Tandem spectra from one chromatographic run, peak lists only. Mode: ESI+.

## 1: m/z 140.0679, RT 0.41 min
#mz	RA
73.050	1000

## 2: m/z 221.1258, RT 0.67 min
#mz	RA
45.032	609
80.050	1000
80.093	85
195.798	185

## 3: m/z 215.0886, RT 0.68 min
#mz	RA
55.053	144
55.082	7
60.042	36
69.034	151
69.048	22
69.066	14
84.959	31
100.073	104
100.110	19
102.079	13
103.009	16
116.097	94
140.914	75
204.160	52
215.089	1000

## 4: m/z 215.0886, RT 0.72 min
#mz	RA
55.932	358
55.973	21
74.010	63
91.904	30
96.958	164
96.984	9
100.073	92
115.096	108
116.099	22
123.948	339
123.993	19
124.011	20
141.934	344
141.978	26
141.995	9
164.025	24
215.088	1000

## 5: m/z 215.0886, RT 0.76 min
#mz	RA
56.965	38
97.019	27
98.991	25
101.077	40
101.940	342
101.958	69
101.981	30
114.092	83
114.940	98
114.951	16
116.094	335
124.955	114
146.971	82
215.089	1000

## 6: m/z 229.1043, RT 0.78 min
#mz	RA
86.771	982
90.423	43
126.049	1000
162.192	137

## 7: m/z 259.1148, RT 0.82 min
#mz	RA
112.259	1000

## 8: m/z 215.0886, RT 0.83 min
#mz	RA
60.044	312
60.084	22
97.968	56
100.075	362
100.114	22
172.055	172
172.119	12
215.090	1000

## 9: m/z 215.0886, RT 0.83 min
#mz	RA
60.044	1000
60.071	80
115.095	268
128.379	248

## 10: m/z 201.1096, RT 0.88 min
#mz	RA
55.033	152
55.933	725
56.963	295
60.044	1000
84.006	54
88.073	344
96.934	51
109.862	39
134.893	40

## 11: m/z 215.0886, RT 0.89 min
#mz	RA
55.934	214
55.950	33
60.042	46
84.957	54
96.959	67
114.091	336
114.134	13
156.059	240
156.088	27
156.124	16
215.087	1000

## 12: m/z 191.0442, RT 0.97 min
#mz	RA
78.997	289
87.043	1000
105.962	314
106.000	28
110.007	51
118.096	39

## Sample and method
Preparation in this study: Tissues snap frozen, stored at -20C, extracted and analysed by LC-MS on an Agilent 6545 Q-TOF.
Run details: run type: standard
Study: Thapsia Chemical Defense
Keywords: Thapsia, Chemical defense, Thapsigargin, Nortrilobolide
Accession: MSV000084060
